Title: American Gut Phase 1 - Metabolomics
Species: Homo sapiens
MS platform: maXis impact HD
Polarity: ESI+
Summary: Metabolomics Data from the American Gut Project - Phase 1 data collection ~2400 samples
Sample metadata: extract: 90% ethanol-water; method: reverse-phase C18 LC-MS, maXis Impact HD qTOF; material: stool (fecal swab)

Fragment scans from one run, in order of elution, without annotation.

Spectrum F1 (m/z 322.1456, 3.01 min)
<peaks>
	87.046/12
	138.030/9
	139.048/8
	146.043/23
	147.037/17
	168.053/11
	177.129/9
	182.074/14
	185.229/9
	186.049/11
	204.071/14
	205.091/15
	210.113/15
	233.078/15
	241.096/11
	264.080/8
	269.120/8
	277.097/9
	284.111/10
	302.122/11
	302.800/11
	322.143/100
</peaks>

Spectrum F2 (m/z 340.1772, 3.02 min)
<peaks>
	89.059/3
	133.085/2
	177.114/1
	210.109/1
	316.662/1
	329.690/1
	337.661/1
	338.174/6
	338.673/1
	340.177/100
</peaks>

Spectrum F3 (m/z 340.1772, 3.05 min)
<peaks>
	89.059/3
	133.083/2
	166.090/1
	177.082/1
	177.113/1
	227.102/1
	303.111/1
	308.861/1
	322.114/1
	329.197/1
	329.689/1
	337.166/1
	337.671/2
	338.169/4
	340.178/100
</peaks>

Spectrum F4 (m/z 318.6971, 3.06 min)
<peaks>
	80.054/17
	87.043/5
	89.059/100
	90.062/5
	102.067/27
	111.071/5
	124.080/26
	131.067/3
	133.084/93
	134.087/6
	142.092/2
	146.093/13
	155.098/26
	159.090/5
	164.105/4
	168.105/3
	177.111/41
	178.115/3
	199.124/9
	221.137/11
	265.165/3
	301.153/4
</peaks>

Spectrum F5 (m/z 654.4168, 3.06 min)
<peaks>
	87.044/3
	89.059/26
	133.085/30
	177.110/12
	221.137/3
	635.385/36
	636.388/10
	637.395/3
	652.411/100
	654.417/7
</peaks>

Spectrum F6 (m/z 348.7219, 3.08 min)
<peaks>
	80.053/7
	87.042/7
	89.059/100
	90.062/4
	102.066/12
	124.080/8
	133.085/88
	134.087/9
	144.077/13
	146.094/4
	155.097/21
	166.088/9
	175.096/4
	177.111/42
	188.102/11
	199.124/14
	221.135/8
	243.149/5
	265.163/4
	340.208/10
	340.707/6
	347.170/15
</peaks>

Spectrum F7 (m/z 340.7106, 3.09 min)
<peaks>
	80.054/14
	87.043/4
	89.059/100
	90.062/5
	102.067/27
	107.069/3
	111.072/4
	124.080/20
	133.084/90
	134.088/5
	146.093/11
	155.098/27
	164.102/2
	168.106/5
	175.095/2
	177.111/41
	178.115/3
	199.124/7
	221.136/9
</peaks>

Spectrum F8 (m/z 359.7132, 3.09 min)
<peaks>
	89.059/100
	133.084/49
	144.075/32
	166.089/53
	177.111/33
	188.102/34
	189.042/13
	207.052/10
	210.115/18
	218.099/12
	221.137/7
	232.128/16
	233.068/13
	240.110/8
	251.080/9
	254.142/6
	262.123/8
	277.092/18
	321.122/6
	337.171/15
	351.199/37
	351.701/14
</peaks>

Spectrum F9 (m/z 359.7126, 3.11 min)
<peaks>
	89.059/100
	133.084/56
	134.088/8
	144.075/41
	166.089/48
	177.109/28
	188.101/36
	189.046/7
	210.117/29
	218.097/6
	221.137/9
	232.130/8
	233.066/12
	251.075/6
	254.144/13
	262.124/6
	277.096/10
	321.120/8
	337.167/8
	337.668/6
	351.200/40
	351.698/9
</peaks>

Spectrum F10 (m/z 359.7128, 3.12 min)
<peaks>
	89.058/100
	133.084/59
	144.075/39
	166.090/43
	177.110/29
	188.103/24
	196.086/8
	207.053/8
	210.114/16
	221.139/19
	232.129/15
	233.069/12
	240.110/11
	251.080/8
	254.144/7
	277.095/10
	321.119/8
	337.169/10
	337.668/7
	340.209/9
	351.201/46
	351.697/14
</peaks>

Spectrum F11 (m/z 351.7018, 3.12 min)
<peaks>
	89.059/100
	90.064/2
	103.037/2
	117.052/3
	122.062/3
	132.084/3
	133.084/50
	134.088/7
	144.077/59
	166.089/46
	177.111/32
	178.111/5
	188.074/3
	188.102/21
	210.114/10
	221.134/10
	232.129/4
	254.138/4
	329.187/3
	335.141/4
	351.704/3
</peaks>

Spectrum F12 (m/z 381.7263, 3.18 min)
<peaks>
	89.059/100
	133.085/71
	134.087/5
	144.075/42
	155.097/9
	166.089/51
	177.111/28
	188.102/42
	189.043/5
	210.114/22
	219.120/5
	221.138/13
	232.126/24
	254.133/5
	265.158/6
	276.154/6
	359.182/11
	362.221/10
	362.724/13
	373.213/57
	373.711/12
	374.221/5
</peaks>

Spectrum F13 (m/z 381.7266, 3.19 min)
<peaks>
	80.054/7
	89.059/100
	90.063/10
	103.040/7
	133.085/79
	134.087/6
	144.076/36
	146.094/6
	155.098/11
	166.091/29
	177.111/51
	188.101/23
	189.044/7
	210.114/21
	221.137/11
	232.129/13
	254.144/10
	351.202/5
	362.228/5
	373.212/27
	373.711/10
	375.192/5
</peaks>

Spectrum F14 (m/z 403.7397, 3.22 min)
<peaks>
	89.058/100
	133.084/81
	144.076/41
	155.098/12
	166.090/39
	177.112/37
	188.103/37
	189.051/9
	199.124/11
	210.115/41
	221.137/15
	232.128/19
	243.153/7
	254.143/18
	274.145/15
	276.157/10
	381.193/9
	384.234/14
	384.742/7
	392.750/8
	395.226/57
	395.729/18
</peaks>

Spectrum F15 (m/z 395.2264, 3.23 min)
<peaks>
	80.053/6
	87.042/9
	89.059/100
	90.063/7
	102.067/9
	117.089/6
	124.080/7
	131.068/5
	133.085/72
	144.076/28
	146.093/5
	155.096/11
	166.089/33
	177.111/49
	188.102/14
	210.113/6
	221.138/20
	232.128/8
	243.149/5
	265.163/6
	384.235/7
	395.230/5
</peaks>

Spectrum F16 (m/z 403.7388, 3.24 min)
<peaks>
	87.045/9
	89.059/99
	102.067/11
	133.084/100
	144.076/40
	155.098/10
	166.089/57
	177.111/48
	178.112/8
	188.102/40
	189.052/19
	199.124/14
	210.115/31
	221.136/17
	232.128/34
	254.144/23
	274.141/26
	276.158/16
	384.236/15
	385.234/9
	395.226/75
	395.724/13
</peaks>

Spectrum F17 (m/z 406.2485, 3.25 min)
<peaks>
	80.054/12
	89.059/100
	102.066/11
	124.080/21
	133.085/94
	134.088/7
	144.076/6
	146.093/10
	155.098/26
	166.089/10
	177.111/52
	188.104/14
	189.053/10
	199.125/11
	210.115/6
	221.138/12
	232.126/7
	274.141/20
	275.147/4
	395.226/8
	395.732/6
	403.713/5
</peaks>

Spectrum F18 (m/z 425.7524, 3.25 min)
<peaks>
	89.059/100
	124.076/6
	133.084/95
	134.086/9
	144.077/39
	155.099/17
	166.089/44
	177.111/56
	188.103/45
	199.127/14
	210.114/21
	221.137/21
	232.129/29
	254.141/15
	276.156/12
	298.171/9
	362.219/8
	403.205/11
	406.250/39
	415.261/6
	417.241/58
	417.740/27
</peaks>

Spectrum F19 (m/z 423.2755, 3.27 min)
<peaks>
	89.058/100
	133.085/92
	144.076/19
	155.099/12
	166.089/14
	177.112/43
	188.103/34
	199.126/14
	210.113/19
	221.138/30
	232.127/9
	243.151/14
	254.144/12
	276.157/7
	406.250/44
	406.749/10
	414.761/23
	415.264/10
	417.241/30
	417.740/12
	421.223/29
	421.723/8
</peaks>

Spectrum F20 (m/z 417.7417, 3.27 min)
<peaks>
	87.042/4
	89.059/100
	90.064/5
	102.066/5
	124.078/6
	133.085/79
	134.089/6
	144.076/38
	166.089/48
	175.093/4
	177.110/37
	178.113/5
	188.103/36
	199.122/5
	210.114/20
	221.138/14
	232.130/11
	254.141/6
	265.161/3
	393.209/4
	406.751/6
	417.746/5
</peaks>

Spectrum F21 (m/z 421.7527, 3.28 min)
<peaks>
	80.054/10
	89.059/100
	103.040/9
	124.079/21
	131.070/8
	133.085/90
	146.092/8
	155.098/22
	166.085/10
	177.112/56
	178.120/8
	199.123/18
	221.137/55
	243.149/21
	265.161/11
	309.192/9
	406.246/51
	406.753/23
	414.762/15
	415.255/18
	417.236/10
	419.218/10
</peaks>

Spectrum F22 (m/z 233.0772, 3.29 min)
<peaks>
	84.080/4
	88.074/3
	92.053/2
	97.063/3
	104.053/3
	159.073/3
	165.007/3
	176.069/2
	176.911/2
	183.007/3
	186.186/6
	190.089/2
	201.053/4
	201.131/4
	201.146/4
	211.856/3
	214.180/3
	229.947/3
	233.077/100
</peaks>

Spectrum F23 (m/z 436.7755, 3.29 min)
<peaks>
	80.053/9
	89.059/94
	102.068/10
	107.070/8
	124.079/15
	131.067/6
	133.084/100
	134.087/8
	144.076/25
	155.097/24
	166.089/8
	175.089/8
	177.111/53
	188.104/19
	199.123/25
	221.137/37
	243.149/13
	265.166/15
	283.179/5
	353.218/5
	428.260/7
	435.221/41
</peaks>

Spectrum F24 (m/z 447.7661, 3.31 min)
<peaks>
	80.053/9
	89.059/100
	133.084/96
	134.087/12
	144.078/14
	166.090/42
	174.071/6
	177.110/56
	188.101/31
	210.115/37
	221.137/21
	232.129/24
	233.069/8
	254.144/19
	265.167/7
	276.154/16
	428.261/18
	428.763/9
	436.775/17
	437.278/8
	439.252/59
	439.757/25
</peaks>

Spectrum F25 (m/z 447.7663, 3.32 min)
<peaks>
	89.059/94
	102.066/8
	124.080/11
	133.085/100
	134.089/18
	144.076/29
	155.098/15
	166.090/46
	177.111/55
	188.101/39
	199.129/10
	210.116/28
	221.138/23
	232.129/27
	254.140/9
	265.163/11
	283.176/7
	309.189/7
	428.264/12
	428.767/10
	439.252/50
	439.753/25
</peaks>

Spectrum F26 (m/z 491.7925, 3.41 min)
<peaks>
	89.059/82
	90.065/12
	133.085/100
	144.076/12
	166.090/22
	177.111/50
	188.103/35
	193.050/7
	199.124/14
	210.117/24
	221.136/18
	232.128/33
	243.150/12
	254.143/14
	265.164/10
	276.153/17
	472.288/6
	480.801/18
	481.303/18
	483.279/46
	483.781/32
	491.797/22
</peaks>

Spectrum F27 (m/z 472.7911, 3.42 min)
<peaks>
	80.055/15
	87.045/9
	89.059/84
	102.069/18
	120.077/10
	131.067/11
	133.085/100
	134.085/7
	146.093/9
	149.023/7
	155.097/29
	168.107/13
	177.110/65
	178.114/6
	186.119/8
	193.046/20
	199.124/12
	221.137/17
	243.151/10
	265.162/10
	284.025/7
	459.280/8
</peaks>

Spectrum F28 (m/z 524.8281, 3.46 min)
<peaks>
	87.045/14
	89.059/100
	102.067/8
	131.068/13
	133.084/97
	144.076/24
	166.088/9
	175.093/8
	177.110/56
	188.102/29
	199.126/10
	210.115/10
	221.138/27
	232.128/9
	243.151/9
	254.146/11
	265.163/12
	309.192/8
	516.316/10
	516.818/11
	523.273/44
	524.828/10
</peaks>

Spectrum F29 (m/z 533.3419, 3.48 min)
<peaks>
	89.059/96
	133.085/100
	144.076/12
	166.093/17
	177.109/59
	188.104/30
	193.047/25
	221.137/21
	232.130/22
	252.163/12
	276.154/17
	516.316/15
	516.818/12
	524.829/35
	525.328/21
	525.833/12
	527.305/76
	527.811/19
	528.311/12
	531.285/33
	531.795/16
	533.343/12
</peaks>

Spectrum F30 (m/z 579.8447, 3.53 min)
<peaks>
	89.058/78
	133.084/100
	144.076/14
	166.087/23
	177.111/55
	188.101/13
	193.048/48
	210.118/16
	221.138/30
	232.126/13
	254.146/21
	276.157/18
	560.338/13
	563.275/22
	568.854/26
	569.362/32
	571.330/61
	571.825/22
	572.327/12
	577.366/20
	577.871/17
	579.845/50
</peaks>

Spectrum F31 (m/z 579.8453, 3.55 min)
<peaks>
	87.045/13
	89.059/89
	133.084/100
	134.087/10
	144.077/11
	166.089/19
	177.109/68
	188.104/17
	193.049/30
	210.117/10
	221.137/27
	232.127/20
	254.140/20
	265.165/16
	568.854/24
	569.355/29
	571.334/52
	571.833/34
	572.335/11
	577.365/18
	577.870/20
	579.843/89
</peaks>

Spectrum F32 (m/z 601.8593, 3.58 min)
<peaks>
	89.059/87
	133.086/89
	134.088/11
	144.078/18
	147.999/8
	166.089/16
	177.111/50
	210.114/14
	221.137/18
	232.129/12
	254.144/20
	263.156/8
	276.156/13
	582.358/11
	590.864/35
	591.371/19
	593.346/61
	593.851/44
	594.351/9
	599.378/21
	599.884/20
	601.857/100
</peaks>

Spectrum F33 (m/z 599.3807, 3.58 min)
<peaks>
	89.059/66
	133.085/100
	134.087/15
	144.078/14
	166.087/17
	175.096/9
	177.113/49
	210.117/13
	219.122/9
	232.126/27
	254.140/11
	265.162/10
	298.167/12
	523.281/11
	569.327/9
	590.864/20
	591.365/26
	591.867/8
	593.349/36
	593.848/28
	597.322/13
	599.382/35
</peaks>

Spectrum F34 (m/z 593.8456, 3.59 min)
<peaks>
	89.059/76
	102.066/8
	117.090/10
	133.085/100
	144.075/10
	146.089/5
	177.111/37
	178.115/7
	188.100/18
	199.124/20
	210.115/10
	221.138/27
	222.135/7
	232.127/9
	243.152/8
	254.143/10
	265.166/5
	276.156/5
	568.852/5
	590.812/7
	590.874/7
	593.850/8
</peaks>

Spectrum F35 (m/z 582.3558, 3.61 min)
<peaks>
	80.054/14
	87.047/18
	89.058/86
	102.065/18
	131.066/14
	133.084/100
	146.088/9
	155.099/20
	166.095/8
	175.094/12
	177.111/58
	199.128/19
	221.138/45
	243.152/20
	265.160/40
	276.153/8
	309.190/23
	353.216/9
	464.276/14
	571.333/9
	579.369/12
	580.352/8
</peaks>

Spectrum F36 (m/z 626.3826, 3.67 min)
<peaks>
	89.058/19
	103.039/3
	124.079/3
	133.084/17
	155.099/5
	177.112/13
	199.125/4
	221.140/10
	243.147/3
	243.937/5
	245.938/5
	246.917/3
	247.935/3
	265.167/5
	269.937/3
	287.949/3
	541.012/10
	559.017/5
	622.022/7
	623.032/100
	624.031/24
	624.372/3
</peaks>

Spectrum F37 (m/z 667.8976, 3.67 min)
<peaks>
	89.060/67
	124.080/9
	131.076/10
	133.086/69
	134.088/9
	155.099/9
	175.098/10
	177.110/38
	188.101/18
	193.048/18
	210.116/17
	221.141/20
	276.157/13
	298.170/17
	397.242/11
	656.908/40
	657.404/15
	659.388/30
	659.887/30
	665.422/47
	665.925/35
	667.904/100
</peaks>

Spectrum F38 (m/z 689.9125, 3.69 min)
<peaks>
	79.053/7
	89.058/54
	131.088/10
	133.085/39
	134.088/7
	144.075/12
	157.098/6
	166.095/7
	177.111/35
	178.112/7
	265.165/7
	296.199/9
	298.174/7
	670.410/7
	678.924/19
	679.426/25
	681.395/20
	681.901/15
	682.399/10
	687.441/46
	687.938/59
	689.914/100
</peaks>

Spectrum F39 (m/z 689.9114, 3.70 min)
<peaks>
	83.050/7
	89.058/58
	117.066/7
	131.075/8
	133.085/40
	144.075/7
	155.095/6
	177.110/28
	178.119/10
	199.128/11
	221.135/10
	309.191/10
	496.285/7
	678.927/18
	679.417/15
	679.922/14
	681.395/13
	682.404/7
	687.435/43
	687.832/6
	687.938/47
	689.909/100
</peaks>

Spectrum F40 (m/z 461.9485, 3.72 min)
<peaks>
	80.055/19
	87.042/10
	89.059/100
	90.063/6
	102.067/27
	124.080/28
	131.070/12
	133.085/83
	134.089/6
	135.099/7
	146.093/21
	155.098/33
	156.100/5
	166.088/6
	168.106/8
	175.094/6
	177.112/60
	199.122/5
	221.135/13
	265.163/7
	323.240/9
	351.231/6
</peaks>

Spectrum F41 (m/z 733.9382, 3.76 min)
<peaks>
	89.060/60
	121.062/15
	131.081/18
	133.085/100
	144.075/16
	155.098/13
	177.111/38
	193.122/13
	199.128/16
	221.141/15
	229.128/13
	254.142/18
	343.161/13
	577.412/25
	722.950/40
	723.449/27
	725.428/18
	726.447/13
	731.393/13
	731.466/40
	731.959/56
	733.938/90
</peaks>

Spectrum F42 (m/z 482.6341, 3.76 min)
<peaks>
	80.054/24
	87.042/24
	89.059/88
	102.067/10
	124.080/19
	133.085/100
	144.078/17
	146.093/18
	155.097/27
	166.086/17
	177.111/61
	188.100/15
	221.139/26
	221.175/10
	235.113/8
	235.788/12
	243.157/9
	254.141/16
	265.166/16
	287.171/9
	306.152/8
	353.209/10
</peaks>

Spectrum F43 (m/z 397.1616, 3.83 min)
<peaks>
	76.036/5
	86.099/5
	97.032/5
	133.065/6
	133.087/4
	153.052/5
	156.171/5
	159.084/4
	163.100/6
	188.085/7
	190.116/5
	201.130/5
	226.013/5
	236.101/4
	271.175/6
	309.169/5
	329.696/4
	365.144/6
	368.232/7
	394.237/5
	395.148/7
	397.159/100
</peaks>

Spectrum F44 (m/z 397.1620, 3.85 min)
<peaks>
	86.095/7
	91.053/7
	93.070/6
	113.037/10
	130.067/10
	134.030/7
	144.075/10
	148.109/6
	149.130/6
	165.099/6
	183.986/7
	213.048/8
	234.195/9
	236.103/8
	254.116/6
	296.026/7
	307.202/8
	318.159/6
	319.189/8
	360.187/6
	395.144/16
	397.164/100
</peaks>

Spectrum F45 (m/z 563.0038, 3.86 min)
<peaks>
	80.053/8
	89.060/100
	124.077/11
	133.084/71
	144.076/21
	146.092/10
	155.096/16
	164.104/12
	166.087/8
	177.109/41
	188.100/24
	199.124/18
	210.115/19
	221.135/16
	232.127/10
	243.130/10
	265.163/11
	309.185/8
	557.288/8
	560.261/25
	560.320/10
	561.260/13
</peaks>

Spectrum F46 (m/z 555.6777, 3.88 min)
<peaks>
	80.055/26
	89.059/87
	102.067/36
	103.037/16
	124.079/20
	133.085/100
	146.092/19
	155.098/43
	166.092/12
	168.104/19
	177.112/45
	199.125/26
	210.119/13
	212.132/22
	221.137/45
	265.133/11
	265.163/22
	415.250/12
	500.212/18
	518.228/17
	525.288/14
	536.242/20
</peaks>

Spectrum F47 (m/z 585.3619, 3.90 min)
<peaks>
	80.054/11
	87.041/9
	89.059/82
	102.066/23
	117.095/9
	124.078/10
	133.083/100
	144.075/17
	166.089/21
	177.110/54
	188.097/19
	190.120/9
	199.121/21
	217.111/10
	221.137/35
	232.136/15
	265.165/18
	276.153/14
	309.192/9
	326.214/9
	577.676/12
	582.328/9
</peaks>

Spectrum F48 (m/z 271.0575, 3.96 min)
<peaks>
	79.114/4
	116.104/2
	128.057/3
	144.039/2
	153.015/8
	155.971/2
	160.029/5
	179.141/4
	181.929/2
	182.005/2
	182.080/3
	193.161/3
	213.145/2
	223.153/2
	226.210/2
	269.217/3
	271.058/100
</peaks>

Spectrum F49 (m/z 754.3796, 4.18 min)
<peaks>
	81.034/12
	159.118/10
	177.095/8
	193.123/12
	199.147/14
	233.135/11
	271.148/9
	297.118/10
	297.159/11
	307.191/12
	317.161/9
	325.158/22
	342.953/10
	344.158/11
	353.229/16
	370.206/15
	402.223/10
	462.245/14
	463.243/16
	485.489/10
	603.510/10
	754.377/100
</peaks>

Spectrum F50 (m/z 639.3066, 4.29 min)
<peaks>
	124.078/7
	177.113/8
	257.127/11
	273.158/12
	283.147/8
	287.139/7
	300.139/8
	301.154/68
	302.157/27
	328.139/8
	329.152/16
	351.211/10
	352.216/7
	413.168/15
	429.127/8
	429.164/47
	430.168/23
	431.177/47
	516.232/25
	517.250/8
	637.268/8
	639.301/100
</peaks>

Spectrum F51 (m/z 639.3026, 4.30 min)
<peaks>
	124.076/5
	133.082/11
	177.108/8
	209.126/7
	227.114/5
	301.156/48
	302.156/7
	303.134/5
	328.148/12
	329.147/17
	353.147/12
	371.155/8
	413.164/5
	429.165/49
	430.162/8
	431.182/33
	432.187/11
	516.231/32
	517.237/8
	518.239/7
	621.294/6
	639.302/100
</peaks>

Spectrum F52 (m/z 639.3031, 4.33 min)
<peaks>
	124.075/5
	133.085/8
	146.094/5
	177.111/5
	269.129/4
	273.161/7
	275.134/5
	288.144/9
	301.155/49
	302.157/12
	303.131/7
	309.175/4
	328.139/11
	329.146/16
	355.167/5
	429.163/52
	430.174/8
	431.181/24
	516.232/29
	517.232/15
	637.362/5
	639.305/100
</peaks>

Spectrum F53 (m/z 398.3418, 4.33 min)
<peaks>
	119.084/1
	131.078/2
	149.134/1
	160.080/2
	164.145/1
	175.018/2
	184.127/1
	231.214/2
	238.931/2
	252.943/2
	257.069/2
	261.194/1
	264.143/2
	270.094/2
	304.154/1
	310.166/2
	315.981/2
	339.210/1
	357.989/2
	396.242/3
	396.326/13
	398.343/100
</peaks>

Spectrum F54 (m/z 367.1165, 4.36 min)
<peaks>
	81.070/5
	93.070/5
	136.052/5
	145.026/5
	151.038/3
	160.052/7
	161.050/3
	177.055/4
	187.145/6
	207.083/4
	220.126/3
	288.071/4
	305.085/7
	311.172/4
	323.092/5
	323.194/3
	333.081/3
	351.088/8
	351.228/4
	353.096/4
	365.134/3
	367.115/100
</peaks>

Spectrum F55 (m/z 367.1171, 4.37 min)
<peaks>
	83.051/5
	132.013/9
	133.014/5
	147.042/9
	150.032/5
	163.148/4
	177.052/7
	192.048/6
	202.066/5
	211.079/4
	214.163/4
	218.052/5
	243.141/5
	281.081/7
	309.173/6
	322.183/14
	323.096/5
	331.229/5
	334.081/12
	351.085/6
	352.091/9
	367.117/100
</peaks>

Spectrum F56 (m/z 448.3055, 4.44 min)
<peaks>
	76.038/9
	131.087/5
	133.100/6
	152.122/7
	170.108/6
	183.114/7
	199.147/10
	209.132/6
	213.162/10
	245.186/5
	252.183/6
	253.192/10
	319.241/14
	337.252/38
	338.254/7
	355.262/44
	412.284/21
	414.300/7
	430.294/100
	431.297/37
	432.309/8
	448.306/60
</peaks>

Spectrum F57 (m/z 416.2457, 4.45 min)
<peaks>
	93.070/5
	107.047/6
	147.115/5
	155.087/4
	184.117/19
	185.119/10
	213.161/5
	229.198/5
	230.119/100
	232.113/5
	234.139/5
	242.120/9
	244.132/12
	271.965/6
	279.227/9
	288.126/8
	308.092/5
	322.143/6
	323.280/7
	398.254/5
	414.314/6
	416.248/22
</peaks>

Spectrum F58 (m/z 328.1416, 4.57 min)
<peaks>
	105.034/8
	114.095/6
	147.117/13
	149.136/9
	189.161/8
	202.095/9
	208.101/9
	209.148/7
	215.102/9
	232.107/7
	268.119/11
	269.120/16
	273.164/7
	275.130/21
	277.215/7
	289.133/11
	293.226/10
	295.152/7
	298.126/15
	299.138/9
	318.098/9
	328.145/100
</peaks>

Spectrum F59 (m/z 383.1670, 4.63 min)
<peaks>
	87.040/14
	105.042/5
	109.099/12
	120.088/6
	121.098/15
	136.074/5
	145.080/7
	155.152/7
	161.127/11
	201.124/8
	222.052/5
	253.934/8
	261.160/12
	265.060/5
	284.727/6
	287.106/5
	299.122/7
	322.182/9
	323.146/9
	371.829/5
	381.186/100
	383.168/58
</peaks>

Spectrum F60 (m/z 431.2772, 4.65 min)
<peaks>
	81.073/11
	84.083/12
	158.105/16
	173.064/11
	175.114/13
	177.122/12
	207.103/11
	214.979/11
	220.174/15
	227.151/13
	260.159/14
	269.199/12
	271.149/11
	330.247/12
	383.255/12
	386.281/14
	391.109/12
	395.294/16
	396.289/11
	397.311/13
	429.250/100
	429.314/16
</peaks>
